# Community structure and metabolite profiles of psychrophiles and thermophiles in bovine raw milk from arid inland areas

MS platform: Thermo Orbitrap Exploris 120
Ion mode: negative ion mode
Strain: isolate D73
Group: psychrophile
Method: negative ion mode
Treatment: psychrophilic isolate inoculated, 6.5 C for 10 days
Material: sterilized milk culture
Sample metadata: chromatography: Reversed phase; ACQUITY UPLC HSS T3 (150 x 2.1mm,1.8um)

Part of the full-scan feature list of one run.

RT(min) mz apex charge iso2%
6.04 154.948 2.6e4 - -
6.04 242.176 2.3e4 - -
6.04 329.138 1.2e5 - -
6.04 257.070 2.9e4 - -
6.05 720.125 7.7e4 - -
6.05 847.585 3.3e4 - -
6.05 861.640 2.3e4 - -
6.05 671.428 6.6e4 1 -
6.05 283.061 5.5e4 - -
6.05 691.220 5.2e4 - -
6.05 606.298 3.2e4 - -
6.05 146.994 2.9e4 - -
6.05 773.534 2.7e4 - -
6.05 903.592 2.4e4 - -
6.05 588.328 2.4e4 - -
6.06 573.209 2.0e5 1 -
6.06 831.160 1.4e5 1 -
6.06 935.389 1.4e5 1 39
6.06 297.048 1.3e5 - -
6.06 634.147 6.6e4 - -
6.06 693.105 4.2e4 - -
6.06 953.398 3.8e4 - -
6.06 821.632 3.4e4 - -
6.06 555.340 3.2e4 - -
6.06 327.254 3.0e4 - -
6.06 138.890 2.8e4 - -
6.06 615.307 2.6e4 - -
6.06 173.051 2.5e4 - -
6.06 700.496 2.4e4 - -
6.06 756.594 2.2e4 - -
6.06 369.144 2.2e4 - -
6.06 803.060 6.2e4 - -
6.06 848.149 5.5e4 - -
6.06 931.085 5.3e4 - -
6.06 543.203 4.2e4 - -
6.06 500.279 3.3e4 - -
6.06 587.287 3.1e4 - -
6.06 857.621 2.7e4 - -
6.06 876.507 2.4e4 - -
6.06 114.056 2.4e4 - -
6.07 704.138 5.2e4 - -
6.07 607.128 4.0e4 - -
6.07 134.047 3.6e4 - -
6.07 792.613 2.5e4 - -
6.07 353.140 3.4e4 - -
6.07 395.265 3.2e4 - -
6.07 738.507 3.0e4 - -
6.07 249.150 2.5e4 - -
6.08 783.371 1.3e5 1 32
6.08 469.108 1.0e5 - -
6.08 325.018 3.9e4 - -
6.08 544.281 3.9e4 - -
6.08 565.397 3.9e4 - -
6.08 899.010 3.6e4 - -
6.08 221.155 3.5e4 - -
6.08 609.424 3.4e4 - -
6.08 353.216 1.3e5 - -
6.08 481.157 8.6e4 - -
6.08 405.171 5.5e4 - -
6.08 421.046 4.6e4 - -
6.08 635.152 4.3e4 - -
6.08 527.093 3.6e4 - -
6.08 605.046 3.0e4 - -
6.08 531.119 2.9e4 - -
6.08 267.197 2.8e4 - -
6.08 702.510 2.7e4 - -
6.09 514.072 1.0e5 - -
6.09 161.936 4.8e4 - -
6.09 513.076 4.5e4 - -
6.09 408.297 4.1e4 - -
6.09 411.385 3.9e4 - -
6.09 669.086 3.7e4 - -
6.09 122.000 3.7e4 - -
6.09 399.275 3.5e4 - -
6.09 532.132 3.3e4 - -
6.09 386.970 2.7e4 - -
6.09 823.582 4.9e4 - -
6.09 519.132 3.6e4 - -
6.09 130.999 3.0e4 - -
6.09 112.052 2.9e4 - -
6.09 811.338 2.6e4 - -
6.09 621.273 2.6e4 - -
6.09 455.272 2.3e4 - -
6.10 725.070 3.9e4 - -
6.10 827.564 3.8e4 - -
6.10 333.285 3.6e4 - -
6.10 554.180 3.5e4 - -
6.10 657.122 3.0e4 - -
6.10 588.327 2.6e4 - -
6.10 912.162 4.9e4 - -
6.10 581.435 4.1e4 - -
6.10 667.100 3.3e4 - -
6.10 902.524 3.2e4 - -
6.10 350.040 3.1e4 - -
6.10 510.172 2.4e4 - -
6.11 679.153 5.0e4 - -
6.11 377.242 3.3e4 - -
6.11 747.523 3.1e4 - -
6.11 271.120 2.9e4 - -
6.11 323.154 2.7e4 - -
6.11 512.075 1.3e5 - -
6.11 895.171 9.9e4 - -
6.11 784.137 7.9e4 - -
6.11 332.270 2.4e4 - -
6.12 355.195 1.6e5 1 -
6.12 500.279 3.5e4 - -
6.12 756.593 3.4e4 - -
6.12 118.933 2.8e4 - -
6.12 571.110 1.8e5 - -
6.12 575.185 1.6e5 - -
6.12 867.072 6.6e4 - -
6.12 605.297 5.5e4 - -
6.12 699.497 4.9e4 - -
6.12 839.077 4.8e4 - -
6.12 623.258 2.8e4 - -
6.12 813.338 2.6e4 - -
6.12 931.615 2.2e4 - -
6.12 507.174 1.9e5 2 -
6.12 653.069 1.8e5 - -
6.12 346.260 1.1e5 - -
6.12 753.099 4.7e4 - -
6.12 717.159 3.1e4 - -
6.12 512.098 2.9e4 - -
6.13 599.132 9.2e4 - -
6.13 573.107 6.4e4 - -
6.13 855.596 3.3e4 - -
6.13 698.159 9.5e4 1 -
6.13 607.423 7.7e4 - -
6.13 731.287 6.3e4 - -
6.13 820.565 5.3e4 - -
6.13 671.140 5.2e4 - -
6.13 607.295 3.5e4 - -
6.13 528.088 3.4e4 - -
6.13 633.317 3.3e4 - -
6.14 781.094 8.7e4 1 -
6.14 654.072 6.9e4 - -
6.14 196.903 4.3e4 - -
6.14 708.151 3.5e4 - -
6.14 397.369 2.8e4 - -
6.14 349.242 2.4e4 - -
6.14 772.558 3.4e4 - -
6.14 327.254 3.4e4 - -
6.14 789.464 2.8e4 - -
6.15 319.228 9.0e4 - -
6.15 795.178 7.2e4 - -
6.15 171.103 5.0e4 - -
6.15 232.925 4.9e4 - -
6.15 577.185 3.9e4 - -
6.15 516.126 3.7e4 - -
6.15 960.186 3.6e4 - -
6.15 744.555 3.2e4 - -
6.15 700.496 3.1e4 - -
6.15 280.237 2.9e4 - -
6.15 115.921 1.7e5 - -
6.15 954.409 7.5e4 - -
6.15 671.083 4.6e4 - -
6.15 835.620 4.3e4 - -
6.15 794.549 4.3e4 - -
6.15 307.265 4.0e4 - -
6.16 550.112 1.2e5 - -
6.16 848.149 8.4e4 - -
6.16 317.072 6.9e4 - -
6.16 619.276 4.9e4 - -
6.16 408.218 4.3e4 - -
6.16 156.978 3.8e4 - -
6.16 972.374 3.7e4 - -
6.16 183.005 3.7e4 - -
6.16 299.044 1.4e5 - -
6.16 349.055 1.4e5 - -
6.16 428.874 1.3e5 - -
6.16 836.470 1.3e5 1 -
6.16 633.381 9.9e4 - -
6.16 270.216 8.3e4 - -
6.16 351.052 7.4e4 - -
6.16 315.058 6.7e4 - -
6.16 632.315 6.3e4 - -
6.16 743.166 6.1e4 - -
6.16 318.905 5.9e4 - -
6.16 731.166 5.1e4 - -
6.16 740.524 4.9e4 - -
6.16 187.061 3.9e4 - -
6.16 767.551 3.5e4 - -
6.16 714.130 3.4e4 - -
6.16 705.271 3.3e4 - -
6.17 359.084 1.9e5 1 17
6.17 474.879 1.4e5 - -
6.17 476.877 9.2e4 - -
6.17 614.145 8.4e4 - -
6.17 576.186 7.3e4 - -
6.17 931.085 6.7e4 - -
6.17 426.877 5.4e4 - -
6.17 432.868 4.8e4 - -
6.17 725.070 4.8e4 - -
6.17 903.090 4.4e4 - -
6.17 327.291 4.0e4 - -
6.17 519.176 3.8e4 - -
6.17 403.307 1.1e5 - -
6.17 370.203 8.3e4 - -
6.17 430.871 7.2e4 - -
6.17 765.166 6.4e4 1 -
6.17 472.883 6.0e4 - -
6.17 842.591 4.7e4 - -
6.17 182.989 4.6e4 - -
6.17 478.874 4.1e4 - -
6.17 316.908 3.5e4 - -
6.17 140.986 3.4e4 - -
6.17 715.129 3.4e4 - -
6.17 615.306 3.0e4 - -
6.18 634.384 5.5e4 - -
6.18 817.112 5.3e4 - -
6.18 674.397 3.6e4 - -
6.18 426.200 3.5e4 - -
6.18 545.078 3.4e4 - -
6.18 272.232 3.0e4 - -
6.18 591.121 3.0e4 - -
6.18 745.077 1.4e5 - -
6.18 762.172 1.1e5 - -
6.18 102.932 7.7e4 - -
6.18 824.579 6.6e4 - -
6.18 431.152 5.6e4 - -
6.18 202.044 4.7e4 - -
6.18 697.481 4.5e4 - -
6.18 855.597 4.2e4 - -
6.18 821.131 4.0e4 2 -
6.18 527.092 3.5e4 - -
6.18 229.109 3.2e4 - -
6.19 663.145 1.9e5 - -
6.19 393.268 6.1e4 - -
6.19 735.152 5.2e4 - -
6.19 517.194 5.0e4 - -
6.19 510.102 4.6e4 - -
6.19 773.533 4.5e4 - -
6.19 726.107 1.2e5 1 -
6.19 145.924 1.1e5 - -
6.19 846.108 4.5e4 - -
6.19 473.243 3.9e4 - -
6.19 192.911 3.3e4 - -
6.20 702.318 1.8e5 1 -
6.20 647.379 1.7e5 1 -
6.20 848.651 8.2e4 - -
6.20 746.079 6.8e4 - -
6.20 383.071 4.9e4 - -
6.20 632.171 4.3e4 - -
6.20 769.114 3.8e4 - -
6.20 630.388 1.3e5 - -
6.20 529.317 5.5e4 - -
6.20 272.884 4.4e4 - -
6.20 563.067 4.0e4 - -
6.21 584.382 1.2e5 1 -
6.21 912.162 8.3e4 - -
6.21 820.565 6.0e4 - -
6.21 264.124 5.4e4 - -
6.21 720.285 5.2e4 - -
6.21 779.564 4.9e4 - -
6.21 287.109 4.4e4 - -
6.21 699.260 4.3e4 - -
6.21 675.393 3.1e4 - -
6.21 285.112 1.1e5 - -
6.21 442.104 5.2e4 - -
6.21 615.306 4.9e4 - -
6.21 639.285 4.1e4 - -
6.21 859.191 4.1e4 - -
6.22 669.062 1.4e5 - -
6.22 391.216 9.9e4 1 -
6.22 767.548 5.2e4 - -
6.22 327.254 4.1e4 - -
6.22 641.092 3.5e4 - -
6.22 587.104 1.2e5 - -
6.22 138.020 5.3e4 - -
6.22 323.154 5.2e4 - -
6.22 648.470 5.0e4 - -
6.23 562.308 5.6e4 - -
6.23 122.025 5.0e4 - -
6.23 588.330 4.7e4 - -
6.23 679.153 4.6e4 - -
6.23 869.180 3.5e4 - -
6.23 821.567 5.3e4 - -
6.23 389.140 5.0e4 - -
6.23 881.124 4.7e4 - -
6.23 329.109 4.6e4 - -
6.23 747.521 4.2e4 - -
6.23 729.308 3.8e4 - -
6.23 399.276 3.6e4 - -
6.23 339.200 3.5e4 - -
6.24 826.184 7.2e4 - -
6.24 910.121 5.8e4 - -
6.24 551.972 4.9e4 3 -
6.24 799.165 4.5e4 - -
6.24 122.000 3.6e4 - -
6.24 605.046 2.8e4 - -
6.24 422.080 5.7e4 - -
6.24 174.956 3.5e4 - -
6.24 659.193 3.2e4 - -
6.25 316.890 5.4e4 - -
6.25 651.088 3.9e4 - -
6.25 613.423 3.2e4 - -
6.25 485.328 1.3e5 - -
6.25 515.124 1.1e5 1 -
6.25 159.939 7.5e4 - -
6.25 437.268 6.3e4 - -
6.25 523.331 5.1e4 - -
6.25 848.594 4.1e4 - -
6.25 744.554 3.9e4 - -
6.25 710.126 3.0e4 - -
6.26 997.622 1.1e5 1 -
6.26 309.153 1.1e5 - -
6.26 473.283 9.3e4 - -
6.26 976.174 6.7e4 - -
6.26 879.637 5.6e4 - -
6.26 753.371 4.7e4 - -
6.26 902.524 3.5e4 - -
6.26 792.614 3.4e4 - -
6.26 348.276 1.3e5 - -
6.26 641.092 3.8e4 - -
6.26 592.468 5.8e4 - -
6.26 486.331 4.9e4 - -
6.26 161.936 4.3e4 - -
6.27 503.100 7.8e4 - -
6.27 890.197 6.8e4 - -
6.27 533.316 4.6e4 - -
6.27 793.162 4.6e4 - -
6.27 855.596 4.3e4 - -
6.27 999.623 4.1e4 - -
6.27 875.670 3.6e4 - -
6.27 859.191 6.4e4 - -
6.27 491.178 6.1e4 - -
6.27 563.067 5.5e4 - -
6.27 891.416 4.7e4 - -
6.27 140.983 4.6e4 - -
6.27 303.233 4.3e4 - -
6.27 410.247 4.3e4 - -
6.27 455.028 3.7e4 - -
6.27 355.286 3.4e4 - -
6.28 653.116 5.7e4 - -
6.28 542.105 4.8e4 - -
6.28 171.103 4.4e4 - -
6.28 125.900 3.7e4 - -
6.28 294.010 1.8e5 - -
6.28 651.118 1.5e5 - -
6.28 403.128 1.4e5 - -
6.28 223.134 1.1e5 - -
6.28 601.364 1.0e5 - -
6.28 285.244 1.0e5 - -
6.28 713.130 7.8e4 - -
6.28 439.416 6.2e4 - -
6.28 136.863 5.8e4 - -
6.28 256.073 5.7e4 - -
6.28 754.537 4.3e4 - -
6.28 698.632 3.9e4 - -
6.29 551.309 1.4e5 - -
6.29 296.007 8.0e4 - -
6.29 761.071 6.4e4 - -
6.29 763.562 5.8e4 - -
6.29 711.485 5.4e4 - -
6.29 395.265 5.3e4 - -
6.29 633.381 4.8e4 - -
6.29 349.241 3.7e4 - -
6.29 174.049 3.5e4 - -
6.29 471.121 1.6e5 - -
6.29 539.075 1.2e5 - -
6.29 811.339 4.3e4 - -
6.30 749.241 1.2e5 1 -
6.30 645.389 8.3e4 - -
6.30 871.107 5.5e4 - -
6.30 795.246 5.3e4 - -
6.30 832.163 4.6e4 - -
6.30 522.066 4.0e4 - -
6.30 404.129 3.1e4 - -
6.31 886.465 7.5e4 1 -
6.31 753.534 6.7e4 - -
6.31 585.130 5.7e4 - -
6.31 140.986 4.1e4 - -
6.31 815.565 3.8e4 - -
6.31 455.271 3.5e4 - -
6.31 450.135 1.1e5 - -
6.31 711.261 8.7e4 - -
6.31 489.255 5.8e4 - -
6.31 827.565 4.5e4 - -
6.31 665.103 4.0e4 - -
6.31 327.291 3.9e4 - -
6.31 686.478 3.5e4 - -
6.32 830.955 1.8e5 1 60
6.32 655.162 8.4e4 - -
6.32 317.213 7.5e4 - -
6.32 954.209 6.4e4 - -
6.32 102.274 6.0e4 - -
6.32 510.103 5.1e4 - -
6.32 698.596 4.0e4 - -
6.32 741.058 1.6e5 1 -
6.32 930.479 1.6e5 1 -
6.32 715.130 1.6e5 - -
6.32 812.988 1.3e5 1 -
6.32 758.048 1.1e5 - -
6.32 823.582 6.4e4 - -
6.32 840.982 5.3e4 - -
6.32 595.350 5.1e4 - -
6.32 717.125 4.9e4 - -
6.32 884.472 4.9e4 - -
6.32 896.175 4.6e4 - -
6.33 825.084 1.9e5 1 -
